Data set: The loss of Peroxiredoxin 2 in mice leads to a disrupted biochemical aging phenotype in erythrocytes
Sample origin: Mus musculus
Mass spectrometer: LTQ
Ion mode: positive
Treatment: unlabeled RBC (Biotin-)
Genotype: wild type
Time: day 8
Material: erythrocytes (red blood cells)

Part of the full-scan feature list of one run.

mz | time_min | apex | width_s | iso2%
428.3 | 5.02 | 1.6e4 | 3 | -
882.2 | 5.02 | 1.1e4 | 4 | -
629.2 | 5.02 | 1.1e4 | 9 | -
138.2 | 5.02 | 1.1e4 | 11 | -
551.3 | 5.02 | 1.1e4 | 5 | -
728.6 | 5.02 | 1.0e4 | 6 | -
473.4 | 5.02 | 1.0e4 | 2 | -
606.3 | 5.03 | 3.0e4 | 7 | -
406.3 | 5.03 | 1.6e4 | 10 | -
428.2 | 5.03 | 1.3e4 | 6 | -
609.2 | 5.03 | 9.7e3 | 5 | -
541.4 | 5.03 | 8.6e3 | 2 | -
202.1 | 5.04 | 7.1e4 | 9 | -
482.6 | 5.04 | 1.2e4 | 2 | -
672.6 | 5.04 | 1.1e4 | 2 | -
519.7 | 5.04 | 9.4e3 | 3 | -
627.4 | 5.04 | 9.2e3 | 4 | -
538.5 | 5.04 | 9.2e3 | 3 | -
509.5 | 5.04 | 9.2e3 | 5 | -
487.4 | 5.04 | 8.3e3 | 10 | -
243.2 | 5.05 | 4.3e4 | 3 | -
714.6 | 5.05 | 2.2e4 | 2 | -
524.3 | 5.05 | 9.9e3 | 2 | -
536.9 | 5.05 | 8.8e3 | 3 | -
600.3 | 5.05 | 5.8e4 | 2 | -
326.3 | 5.05 | 4.7e4 | 2 | -
644.3 | 5.05 | 4.3e4 | 2 | -
411.4 | 5.05 | 2.8e4 | 12 | -
690.4 | 5.05 | 2.6e4 | 4 | -
556.2 | 5.06 | 4.7e4 | 3 | -
281.2 | 5.06 | 3.9e4 | 2 | -
561.4 | 5.06 | 3.4e4 | 3 | -
605.4 | 5.06 | 3.2e4 | 6 | -
649.4 | 5.06 | 2.4e4 | 3 | -
514.3 | 5.06 | 1.7e4 | 6 | -
618.3 | 5.06 | 1.3e4 | 7 | -
560.2 | 5.06 | 1.2e4 | 5 | -
626.0 | 5.06 | 1.2e4 | 3 | -
596.4 | 5.06 | 1.2e4 | 4 | -
800.5 | 5.06 | 1.0e4 | 4 | -
733.3 | 5.06 | 9.4e3 | 4 | -
508.4 | 5.06 | 8.6e3 | 5 | -
214.2 | 5.07 | 6.3e4 | 2 | -
263.2 | 5.07 | 5.2e4 | 2 | -
686.3 | 5.07 | 4.6e4 | 2 | -
688.3 | 5.07 | 2.5e4 | 4 | -
490.2 | 5.07 | 1.4e4 | 6 | -
494.5 | 5.07 | 1.3e4 | 7 | -
375.2 | 5.07 | 1.2e4 | 14 | -
549.7 | 5.07 | 9.5e3 | 4 | -
655.3 | 5.07 | 9.2e3 | 6 | -
507.2 | 5.07 | 7.8e3 | 5 | -
284.2 | 5.07 | 4.7e4 | 2 | -
258.1 | 5.07 | 4.5e4 | 2 | -
378.2 | 5.07 | 2.5e4 | 4 | -
546.4 | 5.07 | 1.8e4 | 9 | -
616.0 | 5.07 | 1.4e4 | 3 | -
695.5 | 5.07 | 1.3e4 | 4 | -
347.4 | 5.07 | 1.1e4 | 4 | -
732.8 | 5.07 | 9.4e3 | 3 | -
568.2 | 5.07 | 7.7e3 | 5 | -
299.2 | 5.08 | 5.6e4 | 12 | -
235.1 | 5.08 | 3.4e4 | 11 | -
238.1 | 5.08 | 2.4e4 | 2 | -
472.2 | 5.08 | 2.1e4 | 6 | -
470.2 | 5.08 | 2.1e4 | 9 | -
513.6 | 5.08 | 1.5e4 | 6 | -
646.4 | 5.08 | 1.5e4 | 6 | -
582.3 | 5.08 | 1.5e4 | 4 | -
720.9 | 5.08 | 1.4e4 | 3 | -
559.2 | 5.08 | 1.3e4 | 2 | -
742.2 | 5.08 | 1.2e4 | 3 | -
781.8 | 5.08 | 1.2e4 | 4 | -
496.0 | 5.08 | 1.2e4 | 5 | -
574.4 | 5.08 | 1.1e4 | 5 | -
829.3 | 5.08 | 8.2e3 | 4 | -
294.1 | 5.09 | 4.1e4 | 4 | -
408.5 | 5.09 | 2.4e4 | 5 | -
548.3 | 5.09 | 1.6e4 | 3 | -
681.6 | 5.09 | 1.1e4 | 4 | -
740.4 | 5.09 | 1.1e4 | 6 | -
360.3 | 5.09 | 5.8e4 | 2 | -
830.7 | 5.09 | 2.7e4 | 2 | -
773.4 | 5.09 | 2.1e4 | 2 | -
858.9 | 5.09 | 2.0e4 | 7 | -
544.3 | 5.09 | 2.0e4 | 7 | -
590.3 | 5.09 | 1.9e4 | 4 | -
488.2 | 5.09 | 1.9e4 | 3 | -
524.1 | 5.09 | 1.8e4 | 2 | -
832.1 | 5.09 | 1.8e4 | 3 | -
462.3 | 5.09 | 1.4e4 | 7 | -
738.2 | 5.09 | 1.3e4 | 2 | -
750.7 | 5.09 | 1.1e4 | 2 | -
648.7 | 5.09 | 1.0e4 | 6 | -
715.5 | 5.09 | 8.0e3 | 7 | -
460.1 | 5.10 | 5.0e4 | 3 | -
528.1 | 5.10 | 4.0e4 | 5 | -
558.3 | 5.10 | 3.7e4 | 3 | -
586.1 | 5.10 | 3.1e4 | 3 | -
614.2 | 5.10 | 2.9e4 | 4 | -
